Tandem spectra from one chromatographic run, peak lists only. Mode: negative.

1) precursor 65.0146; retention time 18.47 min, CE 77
mz_array = [65.0146,40.9176]
intensity_array = [100.0,1.9]

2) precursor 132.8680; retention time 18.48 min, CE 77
mz_array = [132.8681,115.0038,106.0415,65.0148,71.0141]
intensity_array = [100.0,14.6,10.2,9.6,8.0]

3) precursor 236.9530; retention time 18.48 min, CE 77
mz_array = [116.9287,99.9259,162.9162,99.9181,144.9065,76.9703,100.9340]
intensity_array = [100.0,35.8,5.4,5.4,3.7,3.6,3.0]

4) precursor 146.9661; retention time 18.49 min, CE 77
mz_array = [61.9884,50.0406,51.9832,47.9230]
intensity_array = [100.0,3.5,3.4,3.3]

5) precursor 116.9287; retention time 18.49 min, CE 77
mz_array = [116.9288,99.9259,110.7595,88.3408,99.3799]
intensity_array = [100.0,30.7,1.1,1.1,1.0]

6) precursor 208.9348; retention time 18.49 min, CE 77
mz_array = [123.1880,123.7272,87.4372,48.4550,94.5674,120.4398,88.0094,50.4191,76.3991,88.7363,134.2305]
intensity_array = [100.0,91.7,91.1,83.9,83.4,83.4,83.3,82.4,81.7,80.0,79.2]

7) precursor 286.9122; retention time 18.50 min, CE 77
mz_array = [232.9275,173.0056,70.9724,149.1818,97.1192]
intensity_array = [100.0,57.6,54.2,51.4,47.0]

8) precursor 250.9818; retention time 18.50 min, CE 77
mz_array = [130.3640,80.8574,155.2614,112.6756]
intensity_array = [100.0,91.0,90.6,85.9]

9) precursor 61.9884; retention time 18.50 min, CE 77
mz_array = [61.9885,45.9935]
intensity_array = [100.0,6.6]

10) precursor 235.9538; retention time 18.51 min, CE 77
mz_array = [177.0913,187.1523,184.8798]
intensity_array = [100.0,93.2,91.1]

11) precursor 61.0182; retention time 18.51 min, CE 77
mz_array = [61.0182,60.9934]
intensity_array = [100.0,0.7]

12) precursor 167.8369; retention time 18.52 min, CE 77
mz_array = [132.8680,167.8373,103.4573,56.4791,114.3917,48.0127]
intensity_array = [100.0,16.6,7.1,6.7,6.3,6.1]

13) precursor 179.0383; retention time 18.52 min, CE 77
mz_array = [49.0894,140.1461,44.4900,53.4650,116.4681]
intensity_array = [100.0,98.8,97.0,88.5,88.0]

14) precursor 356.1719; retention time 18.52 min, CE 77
mz_array = [98.4450,269.7597,208.3748,67.0322,270.8971,170.3065,107.2850]
intensity_array = [100.0,87.8,87.4,86.8,84.3,83.1,76.0]

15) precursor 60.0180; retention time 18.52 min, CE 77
mz_array = [60.0173]
intensity_array = [100.0]

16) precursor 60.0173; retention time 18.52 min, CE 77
mz_array = [60.0173,59.9854]
intensity_array = [100.0,0.6]

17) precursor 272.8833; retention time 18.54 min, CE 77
mz_array = [116.9287,99.9259,272.8837,254.8731,72.1051]
intensity_array = [100.0,26.3,13.8,5.3,3.8]

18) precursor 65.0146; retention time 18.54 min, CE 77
mz_array = [65.0146,64.0067]
intensity_array = [100.0,2.6]

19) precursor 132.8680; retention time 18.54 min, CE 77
mz_array = [132.8682,115.0041,114.9943,61.0191]
intensity_array = [100.0,18.0,8.9,6.3]

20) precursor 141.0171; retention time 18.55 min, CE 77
mz_array = [59.0139]
intensity_array = [100.0]

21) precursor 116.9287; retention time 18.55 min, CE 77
mz_array = [116.9287,99.9259,64.7298,47.3574]
intensity_array = [100.0,28.3,1.3,1.1]

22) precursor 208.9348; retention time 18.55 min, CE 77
mz_array = [106.2678,117.6018,137.2180,151.6700,56.5432,59.7360]
intensity_array = [100.0,98.3,90.1,88.7,88.4,87.1]

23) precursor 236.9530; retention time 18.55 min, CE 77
mz_array = [116.9287,99.9258,100.9336,76.9705,162.9158]
intensity_array = [100.0,35.6,6.0,4.6,3.6]

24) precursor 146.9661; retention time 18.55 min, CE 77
mz_array = [61.9885,68.0763,114.2985,133.6411,83.2899,72.1383]
intensity_array = [100.0,3.7,3.6,3.4,3.4,3.2]

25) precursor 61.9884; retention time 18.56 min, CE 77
mz_array = [61.9885,45.9935]
intensity_array = [100.0,6.7]

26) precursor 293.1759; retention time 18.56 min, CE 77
mz_array = [221.1549,236.1055,220.1473,192.1165,71.0142,96.9601,193.1589,164.0076,79.0326,193.2105,182.9406]
intensity_array = [100.0,57.0,49.6,7.0,6.0,4.0,3.8,3.8,3.4,3.3,3.1]

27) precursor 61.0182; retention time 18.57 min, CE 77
mz_array = [61.0181]
intensity_array = [100.0]

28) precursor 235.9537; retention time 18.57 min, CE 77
mz_array = [192.1162,78.3738,79.1110]
intensity_array = [100.0,87.6,71.7]

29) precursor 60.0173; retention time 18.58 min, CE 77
mz_array = [60.0173,59.9855]
intensity_array = [100.0,0.8]

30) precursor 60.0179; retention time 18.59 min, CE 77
mz_array = [60.0173,59.9855]
intensity_array = [100.0,0.9]

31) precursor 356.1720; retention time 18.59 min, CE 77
mz_array = [270.0995,285.0699,146.8959,167.1471]
intensity_array = [100.0,80.5,73.9,72.9]

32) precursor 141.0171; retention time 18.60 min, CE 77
mz_array = [59.0139,113.0701]
intensity_array = [100.0,3.1]

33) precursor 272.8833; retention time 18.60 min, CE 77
mz_array = [116.9286,99.9261,272.8826,79.0973]
intensity_array = [100.0,31.8,7.5,4.8]

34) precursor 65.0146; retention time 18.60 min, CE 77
mz_array = [65.0146,44.3911]
intensity_array = [100.0,2.2]

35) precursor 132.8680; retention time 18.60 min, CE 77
mz_array = [132.8680,127.9439,88.2948]
intensity_array = [100.0,7.3,7.2]

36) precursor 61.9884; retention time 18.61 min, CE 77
mz_array = [61.9885,45.9935]
intensity_array = [100.0,6.4]

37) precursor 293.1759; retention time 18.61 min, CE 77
mz_array = [221.1549,236.1057,220.1469,71.0140,192.1158,293.1791,274.8813,236.1341,218.0923]
intensity_array = [100.0,56.3,55.5,5.7,5.3,5.1,4.9,4.6,3.3]

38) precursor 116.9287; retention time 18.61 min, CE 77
mz_array = [116.9287,99.9259,60.1266,81.2436]
intensity_array = [100.0,37.8,1.4,1.2]

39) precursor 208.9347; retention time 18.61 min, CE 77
mz_array = [143.4870]
intensity_array = [100.0]

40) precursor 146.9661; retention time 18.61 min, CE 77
mz_array = [61.9884,77.6963,101.2255,52.3553]
intensity_array = [100.0,3.3,3.2,3.1]

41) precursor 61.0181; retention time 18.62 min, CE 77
mz_array = [61.0182,60.9932]
intensity_array = [100.0,1.2]

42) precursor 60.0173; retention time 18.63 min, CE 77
mz_array = [60.0173]
intensity_array = [100.0]

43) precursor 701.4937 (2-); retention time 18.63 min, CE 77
mz_array = [281.2497,255.2335,235.5485,694.2445,152.1540,181.3334]
intensity_array = [100.0,88.9,30.3,28.6,28.4,25.0]

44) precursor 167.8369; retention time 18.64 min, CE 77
mz_array = [132.8679,167.8358,50.9305,66.2803]
intensity_array = [100.0,10.1,7.1,6.6]

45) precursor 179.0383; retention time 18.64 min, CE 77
mz_array = [76.5056,82.3825,50.7468,49.6754,89.5809,141.2561]
intensity_array = [100.0,96.0,90.3,88.1,87.8,83.8]

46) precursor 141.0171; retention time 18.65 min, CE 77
mz_array = [59.0139]
intensity_array = [100.0]

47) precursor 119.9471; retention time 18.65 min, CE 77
mz_array = [61.9884,108.7609,75.1994,77.1559,68.5074,96.4017]
intensity_array = [100.0,13.4,12.1,12.0,10.7,10.3]

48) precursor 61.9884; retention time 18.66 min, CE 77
mz_array = [61.9885,45.9935]
intensity_array = [100.0,7.1]

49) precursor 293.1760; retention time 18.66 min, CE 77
mz_array = [221.1548,220.1472,236.1055,192.1165,96.9602,71.0140]
intensity_array = [100.0,49.1,48.6,6.2,4.9,3.4]

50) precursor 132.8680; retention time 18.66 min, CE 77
mz_array = [132.8678,65.0145,125.2211,78.8206,40.8937]
intensity_array = [100.0,8.3,7.7,6.9,6.6]

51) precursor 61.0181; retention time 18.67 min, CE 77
mz_array = [61.0182,60.9932]
intensity_array = [100.0,1.1]

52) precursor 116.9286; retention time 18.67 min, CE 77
mz_array = [116.9287,99.9259,73.0299,42.9947]
intensity_array = [100.0,28.9,1.3,1.2]

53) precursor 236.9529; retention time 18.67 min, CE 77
mz_array = [116.9287,99.9259,162.9160]
intensity_array = [100.0,30.7,4.6]

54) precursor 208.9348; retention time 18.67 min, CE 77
mz_array = [55.4186,154.7183,90.7448,73.1139,102.8336,55.5373]
intensity_array = [100.0,99.3,96.7,95.3,94.8,94.2]

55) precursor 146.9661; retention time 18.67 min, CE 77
mz_array = [61.9884,83.3298,60.8133,131.7596,128.8815]
intensity_array = [100.0,4.4,4.2,3.7,3.7]

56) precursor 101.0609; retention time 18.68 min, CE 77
mz_array = [101.0608,92.3303]
intensity_array = [100.0,24.9]

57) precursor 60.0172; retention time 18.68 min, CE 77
mz_array = [60.0173,59.9855]
intensity_array = [100.0,0.7]

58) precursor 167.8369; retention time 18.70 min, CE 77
mz_array = [132.8681,167.8372,45.3130,50.5785,62.7105]
intensity_array = [100.0,14.1,7.1,6.0,5.7]

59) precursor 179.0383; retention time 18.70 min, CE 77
mz_array = [159.0829,71.6600,102.4116,122.5197,95.6063,51.0651,98.0529,45.1861,144.6010,81.1242,74.3734]
intensity_array = [100.0,89.0,88.2,87.9,87.6,78.9,78.4,77.2,75.2,72.1,71.5]

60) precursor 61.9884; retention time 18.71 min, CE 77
mz_array = [61.9885,45.9935]
intensity_array = [100.0,6.7]

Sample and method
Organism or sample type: Escherichia coli
MS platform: Thermo Orbitrap Exploris 240
Sample: time: 0 h; material: bacterial cell pellet; dose: 4x MIC; strain: clinical isolate
Title: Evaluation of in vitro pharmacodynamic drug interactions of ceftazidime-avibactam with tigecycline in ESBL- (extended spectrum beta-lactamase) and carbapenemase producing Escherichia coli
